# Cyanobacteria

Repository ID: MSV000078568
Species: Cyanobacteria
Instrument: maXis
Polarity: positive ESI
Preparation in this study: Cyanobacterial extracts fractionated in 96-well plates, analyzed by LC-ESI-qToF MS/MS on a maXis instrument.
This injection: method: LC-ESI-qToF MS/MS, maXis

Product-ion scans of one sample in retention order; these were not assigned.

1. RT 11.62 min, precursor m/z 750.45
709.38;1.000
711.38;0.547
710.38;0.378
712.38;0.235
226.95;0.131
158.96;0.099
521.23;0.091
746.84;0.072
713.39;0.067
685.44;0.062
430.92;0.061
695.34;0.061
750.41;0.054
748.85;0.049
694.35;0.047
205.93;0.046
453.94;0.045
243.95;0.043
319.12;0.043
693.34;0.043
261.13;0.042
709.70;0.042
696.12;0.040
592.33;0.038
680.44;0.038
693.42;0.038
708.21;0.038
168.14;0.037

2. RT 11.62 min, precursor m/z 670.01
226.95;1.000
669.97;0.503
158.96;0.363
362.92;0.344
430.91;0.221
668.43;0.174
498.91;0.173
312.30;0.135
311.29;0.122
228.96;0.110
666.71;0.106
570.47;0.090
558.57;0.088
117.28;0.083
265.97;0.083
447.92;0.083
227.96;0.081
492.55;0.081
667.60;0.079
597.80;0.077
615.45;0.077
295.94;0.072
332.92;0.070
283.26;0.068
669.62;0.068
261.11;0.067
528.92;0.067
634.89;0.067

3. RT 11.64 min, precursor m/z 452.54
452.52;1.000
221.03;0.050
385.18;0.048
450.25;0.045
452.44;0.045
452.30;0.044
255.64;0.043
370.81;0.040
452.81;0.040
413.27;0.039
450.51;0.039
446.73;0.038
383.08;0.035
452.38;0.035
188.99;0.034
315.16;0.034
452.24;0.034
226.96;0.033
307.24;0.033
384.82;0.033
408.45;0.033
450.46;0.033
133.08;0.032
190.98;0.032
228.27;0.032
260.03;0.032
198.22;0.031
259.02;0.031

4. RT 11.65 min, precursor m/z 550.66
550.63;1.000
508.54;0.158
509.54;0.115
254.28;0.113
550.43;0.100
384.96;0.098
221.14;0.092
158.96;0.090
296.32;0.090
191.01;0.088
313.17;0.088
298.35;0.086
299.36;0.082
414.68;0.082
267.12;0.080
282.31;0.080
310.30;0.080
453.47;0.080
492.55;0.080
510.55;0.078
324.33;0.076
298.32;0.074
548.60;0.074
296.29;0.072
418.37;0.070
479.32;0.070
550.56;0.070
493.56;0.068

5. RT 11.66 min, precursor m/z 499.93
226.95;1.000
158.96;0.276
362.92;0.178
496.57;0.168
294.94;0.099
227.95;0.093
497.57;0.086
228.95;0.068
294.11;0.059
87.26;0.058
451.91;0.055
320.86;0.053
276.47;0.052
55.70;0.051
361.23;0.049
299.13;0.048
483.35;0.048
77.11;0.047
255.29;0.047
320.09;0.047
496.48;0.047
496.82;0.047
364.94;0.046
497.61;0.046
123.11;0.045
129.59;0.045
360.87;0.045
498.30;0.045

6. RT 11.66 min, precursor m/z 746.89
709.38;1.000
710.38;0.573
746.84;0.523
362.92;0.282
711.38;0.266
693.35;0.126
226.95;0.122
371.16;0.122
430.91;0.122
695.19;0.110
243.93;0.092
426.79;0.090
710.01;0.090
419.64;0.087
479.27;0.087
677.79;0.087
560.33;0.082
702.54;0.076
216.10;0.074
683.15;0.074
747.00;0.074
158.96;0.073
614.75;0.073
664.44;0.073
743.38;0.073
238.24;0.071
468.18;0.071
378.91;0.069

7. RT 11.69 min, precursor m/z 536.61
536.58;1.000
284.29;0.133
265.96;0.060
534.56;0.052
492.56;0.052
527.18;0.052
226.95;0.047
235.14;0.046
489.82;0.046
536.32;0.045
532.35;0.045
350.81;0.043
504.35;0.043
533.54;0.043
265.13;0.042
254.29;0.041
250.52;0.041
200.95;0.039
493.56;0.039
218.92;0.038
318.79;0.038
447.47;0.038
326.36;0.038
419.32;0.037
533.83;0.037
471.79;0.036
310.35;0.035
313.14;0.035

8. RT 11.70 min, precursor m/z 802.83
226.95;1.000
498.90;0.275
158.96;0.231
362.93;0.223
430.92;0.180
294.94;0.176
634.89;0.131
732.65;0.117
802.70;0.098
800.79;0.093
770.89;0.090
146.12;0.088
800.67;0.088
320.91;0.086
427.89;0.086
229.99;0.085
298.91;0.085
376.88;0.085
226.60;0.083
802.52;0.083
109.28;0.081
369.96;0.078
696.07;0.078
363.93;0.076
425.13;0.076
277.17;0.073
368.96;0.073
442.79;0.073

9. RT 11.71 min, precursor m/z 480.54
480.51;1.000
256.27;0.104
228.23;0.033
473.17;0.026
478.50;0.025
480.44;0.025
286.39;0.023
102.09;0.022
119.18;0.021
97.10;0.021
307.34;0.021
324.31;0.020
420.16;0.020
429.28;0.020
478.78;0.020
285.30;0.019
143.99;0.018
199.09;0.018
474.29;0.018
478.24;0.018
342.85;0.018
376.38;0.018
417.25;0.018
419.03;0.018
277.91;0.018
316.04;0.018
257.26;0.017
229.24;0.016

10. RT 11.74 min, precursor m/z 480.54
480.52;1.000
256.26;0.131
228.23;0.049
441.29;0.040
257.27;0.038
71.48;0.031
480.35;0.029
428.22;0.026
300.15;0.026
229.24;0.025
382.44;0.025
249.97;0.024
224.45;0.023
313.73;0.023
274.28;0.022
410.79;0.022
229.98;0.022
338.33;0.022
445.28;0.022
455.26;0.022
173.17;0.021
368.39;0.021
411.12;0.021
478.22;0.021
149.23;0.020
475.41;0.020
237.23;0.019
106.95;0.019

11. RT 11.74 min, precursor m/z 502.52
502.50;1.000
500.51;0.109
226.95;0.104
184.89;0.087
320.87;0.054
362.93;0.047
227.95;0.045
502.33;0.045
58.91;0.041
463.19;0.038
447.00;0.037
185.89;0.035
438.93;0.035
437.17;0.035
282.99;0.033
476.34;0.033
159.97;0.032
296.91;0.032
363.92;0.032
500.57;0.032
142.12;0.031
224.24;0.031
261.86;0.031
500.40;0.031
220.10;0.030
268.96;0.029
103.14;0.029
107.99;0.029

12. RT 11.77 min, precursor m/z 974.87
226.95;1.000
494.57;0.458
362.93;0.400
702.86;0.379
838.84;0.265
495.57;0.167
430.91;0.162
294.94;0.152
770.86;0.148
566.89;0.114
906.82;0.108
305.29;0.101
838.89;0.098
839.85;0.096
103.87;0.087
910.48;0.087
634.87;0.083
703.87;0.083
314.34;0.082
872.46;0.080
227.96;0.079
836.83;0.077
90.96;0.075
437.21;0.074
220.41;0.072
242.92;0.072
619.92;0.072
494.38;0.071

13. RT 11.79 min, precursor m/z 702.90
430.91;1.000
226.95;0.787
362.93;0.488
498.90;0.337
158.96;0.249
566.89;0.151
699.49;0.132
228.96;0.116
431.91;0.107
698.99;0.105
699.98;0.088
294.94;0.078
701.40;0.072
498.97;0.065
702.86;0.062
703.13;0.054
499.89;0.053
200.95;0.051
364.92;0.050
152.21;0.049
432.91;0.049
197.11;0.048
329.87;0.048
697.86;0.047
293.61;0.046
498.86;0.045
700.62;0.045
221.16;0.043

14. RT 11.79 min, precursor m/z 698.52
226.95;1.000
566.89;0.347
430.91;0.343
698.48;0.338
362.92;0.290
311.29;0.175
158.96;0.168
634.89;0.119
135.05;0.099
498.90;0.097
564.29;0.093
226.79;0.089
357.14;0.088
696.01;0.086
228.96;0.082
242.93;0.080
502.55;0.080
322.96;0.078
631.43;0.078
564.96;0.077
655.95;0.075
665.89;0.075
371.30;0.073
382.32;0.073
511.90;0.071
85.44;0.069
235.13;0.069
268.97;0.069

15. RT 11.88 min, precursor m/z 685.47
685.43;1.000

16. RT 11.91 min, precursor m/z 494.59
494.57;1.000
226.95;0.082
494.51;0.030
136.19;0.027
242.28;0.022
471.79;0.020
162.91;0.019
430.90;0.018
242.25;0.018
280.69;0.018
270.31;0.017
294.94;0.017
313.59;0.017
243.28;0.016
240.29;0.016
269.30;0.016
492.51;0.015
240.26;0.015
347.13;0.015
357.14;0.015
492.46;0.015
95.06;0.015
158.97;0.014
285.30;0.014
494.23;0.014
494.75;0.014
185.67;0.014
312.83;0.014

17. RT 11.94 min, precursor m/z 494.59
494.57;1.000
226.95;0.122
242.29;0.036
270.31;0.036
158.96;0.021
362.93;0.021
345.46;0.018
83.96;0.017
185.89;0.016
243.29;0.015
294.94;0.015
427.14;0.015
304.57;0.014
358.14;0.014
348.28;0.014
430.91;0.014
364.80;0.013
465.10;0.013
322.57;0.013
362.35;0.013
134.89;0.013
271.32;0.012
381.29;0.012
454.28;0.012
289.05;0.012
494.30;0.012
494.47;0.012
242.26;0.012

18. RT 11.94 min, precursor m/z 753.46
685.44;1.000
686.44;0.346
709.38;0.324
711.38;0.274
712.38;0.158
710.39;0.152
687.44;0.100
753.42;0.095
94.06;0.086
226.96;0.073
751.53;0.042
531.35;0.041
52.57;0.037
695.36;0.035
277.14;0.034
335.06;0.033
420.21;0.033
634.91;0.033
430.91;0.032
301.22;0.032
582.44;0.032
749.51;0.032
713.44;0.031
278.18;0.030
364.95;0.030
606.66;0.030
709.45;0.030
750.49;0.030

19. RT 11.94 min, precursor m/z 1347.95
685.43;1.000
686.44;0.508
687.45;0.148
226.95;0.130
1347.87;0.121
498.91;0.055
951.85;0.050
430.91;0.047
688.46;0.043
348.81;0.043
683.16;0.042
1196.99;0.042
431.93;0.041
683.08;0.041
296.94;0.040
301.17;0.040
1308.67;0.040
362.92;0.038
446.89;0.038
686.57;0.038
1315.25;0.038
1212.73;0.037
1329.68;0.037
1278.88;0.036
158.97;0.035
499.83;0.034
627.96;0.034
644.96;0.034

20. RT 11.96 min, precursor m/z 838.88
226.95;1.000
430.92;0.456
566.89;0.431
634.88;0.382
702.87;0.346
362.93;0.321
498.90;0.184
177.14;0.124
158.96;0.123
770.85;0.115
175.12;0.078
173.08;0.075
567.89;0.069
685.44;0.066
431.92;0.059
838.82;0.058
378.93;0.057
510.85;0.055
132.99;0.050
176.11;0.050
135.00;0.049
510.35;0.049
635.87;0.049
178.16;0.048
182.14;0.046
302.18;0.046
362.98;0.046
490.84;0.046

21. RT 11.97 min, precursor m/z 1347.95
685.44;1.000
686.44;0.809
687.44;0.299
226.95;0.239
566.89;0.232
1347.88;0.141
430.91;0.107
362.93;0.093
1046.04;0.092
447.91;0.090
498.90;0.090
1265.49;0.085
568.89;0.084
988.31;0.076
685.64;0.074
989.87;0.073
430.96;0.071
158.97;0.070
411.13;0.066
820.70;0.066
1017.33;0.066
1179.78;0.066
1287.03;0.065
1127.74;0.063
703.89;0.062
1000.84;0.062
777.82;0.060
812.23;0.060

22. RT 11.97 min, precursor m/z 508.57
508.55;1.000
508.58;0.479
506.56;0.149
256.26;0.126
505.51;0.125
371.16;0.111
508.31;0.089
210.63;0.082
240.28;0.079
445.00;0.079
284.29;0.077
440.74;0.075
441.32;0.075
506.44;0.075
466.51;0.073
257.34;0.072
440.16;0.070
247.24;0.068
268.97;0.068
304.99;0.068
285.21;0.067
409.12;0.067
505.31;0.067
340.36;0.065
503.91;0.065
268.30;0.063
158.96;0.062
321.87;0.062

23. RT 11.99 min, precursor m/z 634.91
226.95;1.000
362.93;0.616
430.91;0.607
158.96;0.516
498.90;0.146
294.94;0.096
566.89;0.087
363.93;0.081
364.93;0.078
634.89;0.077
148.74;0.076
238.90;0.072
569.32;0.070
178.99;0.068
362.36;0.068
631.44;0.068
340.04;0.059
292.56;0.057
499.90;0.056
284.26;0.055
491.17;0.055
441.34;0.053
470.96;0.051
633.34;0.049
455.31;0.048
142.94;0.047
635.16;0.047
227.95;0.046

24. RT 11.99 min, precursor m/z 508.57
508.55;1.000
508.58;0.638
256.27;0.223
505.52;0.204
439.15;0.182
371.17;0.150
506.57;0.125
256.31;0.115
468.38;0.103
218.11;0.099
401.93;0.097
474.31;0.097
502.47;0.091
239.26;0.089
243.95;0.089
284.29;0.089
303.38;0.089
99.56;0.087
270.31;0.087
219.53;0.085
226.95;0.085
240.27;0.083
372.16;0.083
505.28;0.083
305.21;0.081
438.54;0.081
254.29;0.079
306.88;0.079

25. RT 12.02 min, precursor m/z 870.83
226.95;1.000
430.91;0.320
566.89;0.256
362.93;0.254
702.87;0.221
158.96;0.200
868.58;0.153
498.90;0.148
522.60;0.120
634.87;0.106
294.94;0.094
870.69;0.093
830.28;0.091
250.18;0.088
189.05;0.086
227.96;0.086
467.54;0.081
568.90;0.076
602.22;0.074
332.34;0.072
802.99;0.072
734.86;0.071
760.81;0.071
128.35;0.069
214.13;0.069
420.89;0.069
186.26;0.067
203.17;0.067

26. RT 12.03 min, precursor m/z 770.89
226.95;1.000
430.91;0.627
498.90;0.554
362.92;0.458
634.87;0.305
566.89;0.257
158.96;0.208
108.08;0.198
635.87;0.075
702.86;0.073
268.37;0.069
294.94;0.067
227.95;0.061
770.84;0.061
94.07;0.060
499.90;0.058
636.88;0.058
75.40;0.056
598.90;0.056
109.08;0.054
112.07;0.054
431.92;0.051
465.32;0.050
524.83;0.050
265.96;0.048
432.92;0.048
437.28;0.047
703.92;0.047

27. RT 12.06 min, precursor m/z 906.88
226.95;1.000
770.85;0.295
362.92;0.289
430.91;0.277
634.87;0.249
566.89;0.198
498.90;0.182
838.84;0.158
158.96;0.137
702.86;0.125
537.23;0.108
587.25;0.106
771.85;0.105
538.23;0.097
572.23;0.092
565.24;0.088
631.25;0.084
906.82;0.084
494.57;0.076
138.90;0.073
564.80;0.067
711.77;0.067
467.54;0.066
636.86;0.066
155.78;0.064
249.15;0.063
904.15;0.063
149.09;0.062

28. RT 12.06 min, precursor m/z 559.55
559.51;1.000
559.37;0.225
420.88;0.115
557.44;0.084
406.20;0.083
357.14;0.080
526.82;0.078
362.92;0.077
226.95;0.067
425.87;0.067
355.07;0.065
425.14;0.065
402.84;0.064
422.91;0.064
519.51;0.064
427.33;0.062
556.83;0.062
559.44;0.062
216.92;0.061
493.11;0.061
352.90;0.058
120.02;0.057
158.96;0.057
556.37;0.057
425.21;0.054
430.93;0.054
526.31;0.054
559.18;0.054

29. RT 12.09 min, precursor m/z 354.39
354.37;1.000
151.15;0.119
336.36;0.102
291.15;0.100
354.42;0.100
298.31;0.084
350.97;0.084
252.27;0.077
218.92;0.073
284.30;0.073
313.18;0.071
352.36;0.067

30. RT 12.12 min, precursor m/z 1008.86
430.91;1.000
226.95;0.775
702.86;0.317
362.92;0.242
566.89;0.214
1008.80;0.158
294.94;0.136
158.97;0.127
906.85;0.127
1006.82;0.127
703.86;0.112
911.84;0.110
873.38;0.108
1009.03;0.108
216.93;0.104
560.81;0.104
996.74;0.104
179.02;0.099
770.85;0.099
838.85;0.099
922.82;0.099
991.27;0.099
303.15;0.097
388.74;0.095
900.54;0.095
496.33;0.093
647.60;0.093
796.94;0.093

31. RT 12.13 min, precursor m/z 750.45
709.38;1.000
710.38;0.657
711.39;0.645
226.95;0.240
685.43;0.238
712.38;0.152
158.96;0.142
686.43;0.121
747.85;0.119
746.85;0.114
362.93;0.111
748.85;0.111
353.10;0.106
685.49;0.095
715.40;0.094
748.51;0.087
616.82;0.079
382.87;0.077
430.92;0.075
686.55;0.075
694.35;0.075
696.34;0.075
495.62;0.074
507.37;0.074
703.19;0.074
173.16;0.070
183.14;0.070
713.38;0.070

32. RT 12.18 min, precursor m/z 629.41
629.37;1.000
226.95;0.284
362.93;0.220
430.91;0.154
158.96;0.150
625.63;0.137
629.67;0.095
629.11;0.088
511.86;0.084
357.14;0.082
447.92;0.079
626.64;0.075
232.89;0.073
186.12;0.072
560.53;0.068
258.04;0.066
354.90;0.066
408.26;0.066
292.01;0.065
357.35;0.061
568.14;0.061
122.06;0.059
509.84;0.059
174.94;0.058
371.15;0.058
480.84;0.058
523.60;0.058
629.06;0.058

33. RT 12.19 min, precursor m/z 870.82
226.95;1.000
430.92;0.402
362.92;0.245
566.89;0.233
158.96;0.210
702.86;0.177
294.94;0.119
770.85;0.114
363.92;0.105
47.92;0.100
554.19;0.091
310.91;0.087
499.92;0.087
109.10;0.086
769.99;0.086
812.51;0.086
830.32;0.086
47.30;0.084
634.88;0.082
143.94;0.080
322.86;0.079
870.70;0.077
437.19;0.075
302.22;0.073
242.93;0.072
270.24;0.072
390.85;0.072
431.92;0.072

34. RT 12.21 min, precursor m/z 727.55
685.44;1.000
686.44;0.628
687.44;0.170
727.51;0.139
226.95;0.054
566.90;0.054
592.80;0.045
703.45;0.034
158.96;0.033
528.80;0.031
688.44;0.029
368.91;0.026
489.46;0.026
252.97;0.024
436.89;0.024
386.18;0.023
727.72;0.023
174.93;0.022
362.92;0.022
455.15;0.022
320.86;0.021
518.96;0.021
644.88;0.021
671.03;0.021
684.38;0.021
503.31;0.020
642.52;0.020
661.47;0.020

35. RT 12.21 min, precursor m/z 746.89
709.38;1.000
710.38;0.250
746.85;0.241
226.95;0.233
430.92;0.185
711.38;0.129
495.57;0.124
404.92;0.109
200.94;0.104
714.52;0.104
466.53;0.099
693.36;0.099
744.82;0.097
362.94;0.092
353.09;0.088
158.96;0.086
263.16;0.086
272.19;0.086
657.53;0.083
540.90;0.081
677.57;0.079
557.86;0.077
237.97;0.075
388.85;0.074
301.21;0.072
269.10;0.070
270.97;0.070
355.34;0.070

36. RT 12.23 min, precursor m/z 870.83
226.95;1.000
430.91;0.255
158.97;0.240
362.93;0.188
498.90;0.145
868.55;0.139
294.94;0.130
867.57;0.128
567.89;0.126
566.89;0.116
90.97;0.106
168.00;0.099
448.30;0.091
489.77;0.089
568.88;0.089
702.55;0.087
243.93;0.085
401.93;0.085
867.74;0.085
702.87;0.083
806.83;0.083
228.95;0.081
556.79;0.081
831.28;0.081
624.85;0.079
866.64;0.079
646.83;0.077
774.85;0.077

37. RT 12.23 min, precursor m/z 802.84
226.95;1.000
158.96;0.460
430.92;0.438
498.90;0.396
362.93;0.200
146.12;0.154
226.99;0.133
298.93;0.123
331.26;0.123
206.14;0.108
294.97;0.108
799.62;0.102
355.02;0.100
227.95;0.096
800.67;0.096
363.95;0.094
412.57;0.092
137.11;0.090
566.88;0.088
481.84;0.085
567.90;0.085
123.04;0.083
146.80;0.083
404.20;0.081
559.53;0.081
286.95;0.079
523.59;0.079
531.85;0.079

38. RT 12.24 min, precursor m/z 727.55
685.43;1.000
686.44;0.620
687.44;0.151
727.51;0.125
226.95;0.079
554.45;0.035
660.81;0.033
685.36;0.030
365.36;0.029
466.54;0.029
221.07;0.028
490.98;0.027
626.53;0.027
684.40;0.026
703.45;0.026
362.19;0.026
685.53;0.026
469.94;0.025
725.50;0.025
371.18;0.024
227.96;0.024
580.60;0.023
685.14;0.023
708.66;0.023
631.23;0.022
276.16;0.022
685.61;0.022
388.85;0.021

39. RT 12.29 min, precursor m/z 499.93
226.99;1.000
362.99;0.304
158.99;0.248
430.98;0.120
496.65;0.090
496.62;0.082
497.65;0.068
294.99;0.067
463.35;0.059
286.37;0.058
182.94;0.056
363.99;0.054
158.19;0.052
199.15;0.050
141.53;0.049
229.00;0.049
242.32;0.048
358.32;0.047
497.41;0.046
227.04;0.045
228.00;0.045
236.69;0.044
388.91;0.044
437.63;0.044
497.36;0.044
497.48;0.044
49.55;0.043
364.99;0.043

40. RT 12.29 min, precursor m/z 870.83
226.99;1.000
430.98;0.583
566.99;0.556
158.99;0.350
362.99;0.343
867.72;0.156
567.98;0.137
868.71;0.135
634.98;0.133
498.98;0.130
870.87;0.117
755.87;0.110
523.70;0.108
666.97;0.108
120.51;0.105
260.19;0.105
507.23;0.105
595.98;0.105
364.00;0.101
427.29;0.101
404.98;0.098
453.29;0.098
833.24;0.098
432.98;0.096
602.06;0.096
638.98;0.096
582.49;0.094
293.02;0.089

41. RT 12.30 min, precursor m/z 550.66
550.81;1.000
508.72;0.181
548.76;0.144
254.37;0.135
548.64;0.126
227.02;0.123
72.02;0.105
547.52;0.103
184.39;0.099
254.15;0.096
549.02;0.094
398.56;0.091
226.32;0.089
481.42;0.087
536.69;0.087
159.01;0.085
298.45;0.085
550.57;0.085
171.98;0.083
270.34;0.083
283.40;0.083
548.55;0.082
227.32;0.080
326.41;0.078
496.16;0.078
256.34;0.073
181.05;0.069
372.29;0.069

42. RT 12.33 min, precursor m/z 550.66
550.72;1.000
520.67;0.185
516.64;0.106
550.67;0.101
214.69;0.088
284.36;0.087
464.59;0.085
424.12;0.082
548.45;0.082
226.99;0.080
177.85;0.077
263.18;0.077
243.99;0.075
257.32;0.074
270.29;0.071
285.38;0.071
504.33;0.071
547.64;0.067
548.93;0.067
413.92;0.066
282.36;0.064
298.40;0.064
450.93;0.064
530.62;0.064
327.36;0.063
359.82;0.063
434.35;0.063
255.33;0.061

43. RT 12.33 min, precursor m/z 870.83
226.99;1.000
362.99;0.311
430.99;0.290
158.99;0.261
566.99;0.261
702.99;0.167
634.99;0.120
802.83;0.105
867.70;0.102
782.47;0.086
415.46;0.084
866.98;0.078
294.99;0.074
830.41;0.074
363.98;0.069
595.01;0.068
258.95;0.066
388.91;0.066
498.97;0.066
281.05;0.065
466.30;0.065
604.57;0.065
692.97;0.065
266.01;0.063
469.38;0.063
731.95;0.063
737.94;0.063
396.51;0.062

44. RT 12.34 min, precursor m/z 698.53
226.99;1.000
430.99;0.538
362.99;0.420
566.99;0.407
158.99;0.288
634.98;0.172
498.98;0.131
698.61;0.124
696.77;0.116
294.99;0.100
364.00;0.076
300.25;0.071
630.50;0.068
226.62;0.067
495.36;0.062
698.76;0.062
271.20;0.061
352.94;0.061
268.82;0.060
499.99;0.058
85.09;0.057
311.34;0.057
478.34;0.057
636.00;0.057
632.50;0.054
143.03;0.052
317.01;0.051
467.63;0.051

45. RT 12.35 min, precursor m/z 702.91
430.99;1.000
226.99;0.523
362.99;0.350
498.99;0.250
158.99;0.224
566.99;0.201
294.99;0.105
702.99;0.100
227.99;0.082
431.99;0.074
634.98;0.067
699.11;0.049
567.98;0.046
702.53;0.043
364.99;0.041
699.61;0.040
363.99;0.038
700.61;0.038
433.00;0.037
499.99;0.036
702.69;0.035
699.81;0.031
495.36;0.031
252.92;0.030
466.61;0.030
670.57;0.030
147.05;0.029
499.07;0.027

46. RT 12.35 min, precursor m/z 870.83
226.99;1.000
430.99;0.293
566.98;0.293
362.99;0.175
634.98;0.146
158.99;0.143
294.99;0.121
706.04;0.100
838.97;0.098
870.86;0.096
868.72;0.093
437.26;0.089
543.24;0.089
433.00;0.088
533.23;0.088
401.94;0.080
762.79;0.080
422.95;0.079
544.89;0.079
600.96;0.079
192.97;0.077
420.89;0.077
427.22;0.075
395.30;0.073
826.84;0.073
301.22;0.071
490.95;0.071
567.99;0.071

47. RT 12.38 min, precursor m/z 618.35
333.12;1.000
577.38;0.837
315.11;0.812
521.31;0.689
579.38;0.485
523.31;0.480
317.11;0.448
335.12;0.352
522.31;0.293
578.39;0.255
562.34;0.244
316.11;0.191
580.39;0.181
318.11;0.179
334.12;0.162
524.31;0.133
615.68;0.131
226.99;0.125
336.12;0.092
287.15;0.091
618.41;0.089
299.07;0.087
582.49;0.086
522.92;0.083
615.52;0.074
616.69;0.073
47.45;0.068
509.32;0.068

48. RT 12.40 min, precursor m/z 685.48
685.43;1.000
226.95;0.062
362.93;0.040
158.97;0.032
685.57;0.032
683.44;0.026
685.36;0.021
498.90;0.018
685.60;0.017
668.41;0.016
512.33;0.015
609.41;0.014
682.65;0.013
420.88;0.013
472.98;0.013
522.60;0.013
671.28;0.012
379.92;0.012
685.77;0.012
254.16;0.011
553.87;0.011
624.84;0.011
644.16;0.011
609.93;0.011
523.44;0.011
683.71;0.011
402.32;0.010
619.17;0.010

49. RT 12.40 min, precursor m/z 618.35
577.28;1.000
521.22;0.930
333.06;0.857
315.05;0.797
579.28;0.576
334.07;0.567
335.06;0.479
578.28;0.334
523.22;0.324
317.05;0.275
522.23;0.239
316.05;0.232
299.02;0.211
564.24;0.206
362.93;0.204
226.95;0.199
524.23;0.199
336.07;0.166
465.15;0.120
615.58;0.120
562.25;0.118
191.14;0.114
607.06;0.106
580.28;0.102
55.93;0.100
125.37;0.095
279.00;0.095
237.10;0.092

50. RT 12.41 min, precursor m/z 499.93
226.95;1.000
158.96;0.361
362.92;0.300
496.57;0.156
294.94;0.120
497.58;0.068
430.91;0.059
321.86;0.056
500.19;0.056
455.96;0.055
318.87;0.053
311.92;0.051
64.08;0.050
190.67;0.050
497.06;0.049
118.96;0.046
223.78;0.046
466.23;0.045
497.30;0.045
497.80;0.045
158.56;0.044
451.51;0.044
156.86;0.042
172.67;0.042
227.00;0.042
495.57;0.042
218.92;0.041
228.95;0.041

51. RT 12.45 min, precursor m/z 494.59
494.56;1.000
226.95;0.110
242.28;0.040
362.93;0.029
158.96;0.025
270.31;0.023
271.31;0.016
492.55;0.015
494.67;0.014
388.16;0.014
344.83;0.014
176.81;0.013
203.91;0.013
235.73;0.013
279.13;0.013
286.84;0.013
494.40;0.012
367.92;0.012
494.30;0.012
289.91;0.011
381.29;0.011
491.51;0.011
486.94;0.011
184.89;0.011
131.08;0.011
455.30;0.011
482.53;0.011
178.49;0.010
